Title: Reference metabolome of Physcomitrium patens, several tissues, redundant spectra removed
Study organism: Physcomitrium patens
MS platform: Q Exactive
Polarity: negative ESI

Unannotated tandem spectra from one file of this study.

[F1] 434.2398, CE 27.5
mz,intensity
434.238,14
218.067,5
215.165,9
140.034,12
126.055,2
116.034,100
99.007,5
98.023,5
74.023,75
73.028,3
72.044,3
59.012,14

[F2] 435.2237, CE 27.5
mz,intensity
435.224,100
417.213,5
393.214,5
375.202,6
333.192,3
161.045,2
135.044,3
128.034,4
113.023,3
101.023,11
85.028,4
83.013,3
73.028,5
71.012,6
59.012,97

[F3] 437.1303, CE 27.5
mz,intensity
393.179,5
307.104,24
221.066,7
171.065,4
161.045,15
157.085,2
149.045,9
143.034,4
131.034,5
119.034,5
113.023,11
103.039,9
101.023,46
89.023,8
85.028,100
83.012,14
73.028,57
71.012,25
59.012,78

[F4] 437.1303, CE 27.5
mz,intensity
307.104,22
221.067,5
215.032,4
203.056,2
200.008,2
171.065,5
161.044,12
149.045,7
143.034,4
131.034,4
119.034,4
113.023,10
103.039,8
101.023,45
89.023,7
85.028,100
83.012,13
73.028,58
71.012,24
59.012,72

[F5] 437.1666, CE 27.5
mz,intensity
437.166,5
351.130,9
266.096,2
265.093,53
179.055,33
171.065,14
161.044,9
149.045,3
143.034,7
131.034,4
119.034,34
113.023,21
103.038,7
101.023,27
89.023,85
87.007,4
85.028,100
83.012,2
73.028,3
71.012,47
61.987,2
59.012,82

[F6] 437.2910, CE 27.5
mz,intensity
59.012,100

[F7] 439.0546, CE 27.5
mz,intensity
353.057,3
128.034,2
116.927,3
114.933,3
96.959,100
93.033,15
79.956,2
59.012,2

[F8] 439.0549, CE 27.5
mz,intensity
179.034,4
135.044,3
96.959,100
79.956,3

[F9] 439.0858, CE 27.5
mz,intensity
96.968,76
96.959,100
79.956,2
78.958,33

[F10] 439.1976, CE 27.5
mz,intensity
439.198,39
236.137,2
235.134,99
234.126,2
217.123,26
191.143,29
175.112,12
173.133,46
161.045,7
143.034,4
137.096,9
133.101,2
131.034,5
125.023,2
119.034,2
113.023,12
107.101,2
101.023,56
99.044,2
99.008,2
97.028,2
96.959,10
89.023,9
87.007,2
85.028,6
83.012,18
73.028,82
71.012,35
61.987,2
59.012,100
57.033,12

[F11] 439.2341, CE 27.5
mz,intensity
119.034,2
113.023,3
101.023,4
96.959,7
89.023,4
73.028,2
71.012,7
59.012,100

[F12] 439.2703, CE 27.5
mz,intensity
437.173,4
404.973,4
341.377,3
278.222,6
277.217,100
162.838,32
161.842,5
161.066,3
161.045,18
160.841,20
120.006,3
101.023,18
95.108,3
85.028,4
73.028,3
71.012,3
59.012,8

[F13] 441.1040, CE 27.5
mz,intensity
235.062,4
193.050,100
178.026,37
149.060,15
139.039,2
137.023,8
134.036,50
133.029,3
121.028,2

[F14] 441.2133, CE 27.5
mz,intensity
441.213,71
399.202,5
381.194,10
355.094,2
221.066,3
219.139,3
189.128,3
161.045,16
155.034,3
149.044,7
143.034,6
131.034,5
119.034,6
116.971,5
113.023,16
101.023,66
89.023,11
85.028,5
83.012,20
73.028,88
71.012,35
59.012,100

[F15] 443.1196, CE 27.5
mz,intensity
443.120,10
325.093,6
164.042,2
163.039,100
119.049,88

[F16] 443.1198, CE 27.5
mz,intensity
443.120,4
325.093,3
297.083,16
164.042,3
163.039,100
120.052,2
119.049,87
101.023,2
89.023,3
75.007,2
71.012,4
59.012,5

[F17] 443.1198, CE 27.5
mz,intensity
443.119,9
325.093,8
164.043,2
163.039,100
135.029,2
120.052,2
119.049,97

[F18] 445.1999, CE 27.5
mz,intensity
385.179,16
355.168,30
205.159,8
149.000,9
78.958,5
59.012,100

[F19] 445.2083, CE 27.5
mz,intensity
179.055,19
161.045,5
143.034,3
119.034,12
113.023,5
101.023,11
89.023,30
85.028,2
83.049,3
71.012,15
59.012,100

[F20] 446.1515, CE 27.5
mz,intensity
341.109,13
179.055,2
104.034,100
101.023,2
89.023,5
74.023,17
72.008,13
71.012,3
59.012,4

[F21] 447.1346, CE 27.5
mz,intensity
447.135,100
431.103,2
417.127,1
205.160,2
179.011,2
158.924,2
149.000,20
96.968,3
78.958,38
62.963,1

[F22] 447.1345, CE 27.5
mz,intensity
447.135,100
431.101,4
417.126,1
234.887,1
205.159,2
179.011,2
158.925,2
152.995,1
149.000,21
96.968,3
78.958,41
62.963,1

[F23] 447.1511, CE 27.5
mz,intensity
241.108,4
200.101,2
199.097,91
155.107,100
137.096,11
87.044,2
73.028,4
59.012,7

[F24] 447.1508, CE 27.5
mz,intensity
285.042,2
241.108,4
200.100,2
199.097,92
156.109,3
155.107,100
137.096,14
128.034,5
87.044,2
73.028,5
71.012,2
59.012,8

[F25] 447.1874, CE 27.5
mz,intensity
404.202,3
403.197,100
361.187,63
343.177,24
199.133,32
113.023,4
101.023,9
87.007,5
85.028,7
83.012,5
73.028,6
71.012,14
61.987,2
59.012,60

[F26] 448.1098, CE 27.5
mz,intensity
138.063,2
137.060,100
119.049,3
106.041,2
61.987,87

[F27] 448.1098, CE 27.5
mz,intensity
341.124,10
299.114,4
281.103,19
164.043,13
163.039,26
161.045,4
120.052,8
119.049,36
113.023,6
101.023,13
89.023,5
85.028,2
83.012,2
73.028,9
71.012,8
61.987,100
59.012,26

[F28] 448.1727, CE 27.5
mz,intensity
309.110,4
308.097,3
307.094,100
291.099,3
289.083,16
263.104,4
247.109,2
245.093,18
219.114,2
203.118,2
201.102,10
180.066,3
178.050,26
177.066,3
173.107,2
159.055,5
146.045,20
136.076,12
134.060,54
128.034,59
120.081,2
118.065,3
106.065,15
102.055,15
84.044,6

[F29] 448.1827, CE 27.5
mz,intensity
448.186,3
319.142,3
318.139,2
232.109,3
231.106,4
171.076,6
129.038,2
128.034,11
89.023,10
88.987,5
86.024,3
61.987,100
59.012,6

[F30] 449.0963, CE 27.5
mz,intensity
96.959,100
79.956,3
78.958,3

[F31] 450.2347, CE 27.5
mz,intensity
450.235,7
232.163,2
231.160,100
140.034,9
126.055,3
116.034,13
99.007,4
74.023,11
59.012,65

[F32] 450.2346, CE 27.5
mz,intensity
443.797,2
408.233,3
372.868,3
306.678,2
231.160,100
140.034,10
131.030,2
128.903,2
128.034,4
126.055,4
116.034,10
99.008,4
74.023,11
59.012,61

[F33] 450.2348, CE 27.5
mz,intensity
289.168,3
270.173,3
259.155,9
229.144,29
211.133,3
202.071,10
188.136,2
188.119,2
187.133,100
169.123,3
161.046,2
143.034,8
142.050,89
140.034,10
131.034,6
128.034,2
113.023,26
111.007,3
105.018,4
101.023,44
100.039,12
99.044,6
85.028,3
83.012,82
75.007,4
73.028,76
71.012,13
69.033,9
59.012,74
58.028,30
55.017,8

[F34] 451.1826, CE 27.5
mz,intensity
408.195,5
407.193,95
389.182,6
365.178,7
365.138,2
347.174,7
335.174,2
305.159,2
161.044,4
128.034,4
116.971,5
113.023,4
101.023,15
85.028,5
83.012,3
78.958,4
73.028,6
71.012,9
59.012,100

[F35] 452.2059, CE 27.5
mz,intensity
392.150,12
338.135,12
335.077,100
334.074,41
313.030,7
236.033,8
222.158,9
221.151,9
220.146,7
215.165,77
176.089,7
140.034,60
112.039,11
99.008,13
96.959,13
78.958,8
78.034,7
70.028,8
61.987,9
59.012,42

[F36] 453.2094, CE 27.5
mz,intensity
61.987,100

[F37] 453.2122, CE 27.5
mz,intensity
453.211,4
390.683,2
231.139,21
187.149,5
161.045,4
113.023,5
101.023,20
96.959,2
89.023,2
85.028,2
83.012,7
73.028,28
71.013,11
61.987,100
59.012,39

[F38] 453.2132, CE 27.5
mz,intensity
453.209,2
411.202,5
393.192,11
232.142,3
231.139,100
187.148,7
161.045,4
149.045,2
143.034,2
119.034,3
113.023,11
101.023,23
96.959,2
89.023,8
85.028,7
83.012,9
73.028,26
71.012,20
59.012,82

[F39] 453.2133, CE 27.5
mz,intensity
453.214,69
411.202,11
393.191,4
231.139,11
187.148,4
161.045,2
119.034,4
113.023,7
101.023,24
89.023,11
85.028,6
83.012,6
73.028,26
71.012,20
59.012,100

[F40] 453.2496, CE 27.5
mz,intensity
411.202,2
393.192,2
231.139,3
119.034,3
113.023,5
101.023,10
89.023,8
85.028,3
83.012,2
73.028,8
71.012,11
59.012,100
